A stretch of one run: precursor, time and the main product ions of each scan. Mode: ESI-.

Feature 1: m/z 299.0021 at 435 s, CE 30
pic 99.9242 / 16
pic 113.9829 / 8
pic 115.9192 / 15
pic 116.9272 / 9
pic 136.9083 / 10
pic 165.0159 / 13
pic 168.9484 / 12
pic 181.0109 / 26
pic 181.8960 / 21
pic 183.9125 / 45
pic 187.9405 / 31
pic 194.8228 / 8
pic 197.0064 / 14
pic 209.0063 / 42
pic 210.9487 / 11
pic 225.0006 / 61
pic 231.9308 / 19
pic 241.8769 / 10
pic 252.9569 / 16
pic 252.9961 / 100
pic 253.9604 / 11
pic 271.0075 / 66

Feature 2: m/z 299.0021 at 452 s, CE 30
pic 78.9577 / 7
pic 99.9244 / 14
pic 103.9189 / 14
pic 115.9192 / 11
pic 116.9268 / 10
pic 136.9084 / 23
pic 143.9500 / 10
pic 165.0157 / 19
pic 181.0109 / 34
pic 181.8968 / 23
pic 183.9121 / 37
pic 187.9404 / 36
pic 197.0059 / 25
pic 209.0057 / 55
pic 225.0008 / 66
pic 231.9311 / 12
pic 252.9569 / 13
pic 252.9961 / 100
pic 253.9597 / 12
pic 271.0074 / 75

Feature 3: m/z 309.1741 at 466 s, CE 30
pic 58.9460 / 2
pic 78.9576 / 4
pic 90.9321 / 3
pic 96.9588 / 23
pic 102.9476 / 3
pic 103.9188 / 14
pic 134.9869 / 17
pic 146.9374 / 5
pic 178.9767 / 27
pic 193.8444 / 3
pic 197.8755 / 5
pic 216.9153 / 4
pic 240.9489 / 3
pic 262.9242 / 3
pic 309.1739 / 100

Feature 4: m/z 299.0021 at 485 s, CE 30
pic 99.9241 / 19
pic 115.9192 / 16
pic 131.1317 / 8
pic 144.9215 / 9
pic 165.0154 / 10
pic 168.9474 / 10
pic 181.0104 / 36
pic 181.8965 / 19
pic 183.9122 / 31
pic 187.9417 / 38
pic 197.0051 / 12
pic 208.9690 / 10
pic 209.0059 / 51
pic 209.9689 / 12
pic 225.0012 / 58
pic 241.8754 / 10
pic 252.9575 / 15
pic 252.9704 / 11
pic 252.9959 / 100
pic 253.9583 / 9
pic 253.9986 / 11
pic 271.0069 / 79

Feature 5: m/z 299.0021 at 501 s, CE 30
pic 97.9557 / 7
pic 99.9242 / 14
pic 115.9190 / 15
pic 165.0158 / 23
pic 181.0112 / 25
pic 181.8966 / 12
pic 182.9538 / 10
pic 183.9122 / 39
pic 187.9402 / 46
pic 197.0073 / 13
pic 206.9523 / 8
pic 208.9676 / 7
pic 209.0060 / 43
pic 209.9685 / 10
pic 215.8380 / 8
pic 225.0011 / 53
pic 226.0009 / 10
pic 241.8770 / 13
pic 252.9966 / 100
pic 270.9293 / 9
pic 271.0067 / 80
pic 285.7232 / 9

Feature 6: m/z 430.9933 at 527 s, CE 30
pic 462.9032 / 48
pic 960.5208 / 60
pic 965.8604 / 66
pic 972.1185 / 60
pic 998.8006 / 57
pic 1113.0674 / 52
pic 2248.0232 / 85
pic 5491.9961 / 100

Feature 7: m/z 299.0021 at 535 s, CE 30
pic 99.9243 / 18
pic 103.9193 / 9
pic 115.9193 / 12
pic 136.9090 / 14
pic 143.9498 / 10
pic 144.9220 / 10
pic 150.9817 / 8
pic 165.0156 / 20
pic 181.0107 / 27
pic 181.8963 / 28
pic 183.9122 / 65
pic 187.9404 / 33
pic 209.0056 / 54
pic 210.9492 / 10
pic 225.0007 / 59
pic 231.9318 / 11
pic 237.1378 / 11
pic 242.9340 / 11
pic 252.9574 / 10
pic 252.9959 / 100
pic 253.9988 / 10
pic 271.0070 / 90

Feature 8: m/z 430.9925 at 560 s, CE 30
pic 494.8529 / 90
pic 532.6298 / 84
pic 561.0305 / 90
pic 665.1822 / 96
pic 730.6844 / 100
pic 898.4268 / 96
pic 1259.0005 / 99

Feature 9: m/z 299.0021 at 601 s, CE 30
pic 103.0754 / 7
pic 115.9194 / 14
pic 136.9083 / 31
pic 143.9503 / 7
pic 165.0163 / 17
pic 181.0109 / 30
pic 181.8963 / 22
pic 183.9122 / 28
pic 187.9408 / 30
pic 194.8240 / 15
pic 197.0064 / 16
pic 208.9674 / 13
pic 209.0060 / 58
pic 210.0084 / 11
pic 210.9466 / 9
pic 225.0007 / 67
pic 252.9960 / 100
pic 271.0069 / 79

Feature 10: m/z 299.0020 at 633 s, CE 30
pic 79.0837 / 8
pic 99.9243 / 7
pic 103.9184 / 9
pic 115.9190 / 12
pic 136.9083 / 26
pic 164.8486 / 7
pic 181.0107 / 25
pic 181.8961 / 14
pic 183.9124 / 39
pic 187.9409 / 33
pic 194.8230 / 16
pic 197.0049 / 13
pic 208.9686 / 8
pic 209.0061 / 59
pic 209.9689 / 9
pic 210.9495 / 9
pic 225.0007 / 58
pic 231.9311 / 13
pic 242.9314 / 9
pic 252.9967 / 100
pic 253.9581 / 11
pic 271.0064 / 85

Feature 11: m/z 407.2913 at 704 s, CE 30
pic 52.9017 / 6
pic 60.0907 / 6
pic 102.9473 / 24
pic 103.9183 / 8
pic 123.0417 / 7
pic 127.0500 / 56
pic 145.0604 / 56
pic 146.9375 / 28
pic 183.9241 / 9
pic 190.9274 / 14
pic 222.1014 / 8
pic 266.8551 / 10
pic 339.1997 / 10
pic 345.2897 / 44
pic 407.2913 / 100

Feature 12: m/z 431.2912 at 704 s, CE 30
pic 57.8905 / 9
pic 99.9245 / 11
pic 101.0711 / 12
pic 116.1556 / 9
pic 125.0711 / 10
pic 127.0500 / 90
pic 128.0333 / 18
pic 145.0607 / 90
pic 174.9546 / 14
pic 230.9851 / 11
pic 273.9688 / 13
pic 294.8661 / 12
pic 296.9114 / 10
pic 431.2914 / 100

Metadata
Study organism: Reticulitermes speratus
Acquired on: Q Exactive
Run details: tissue: Worker midgut content; organism: Reticulitermes speratus; isolate: WMC_MT552
Repository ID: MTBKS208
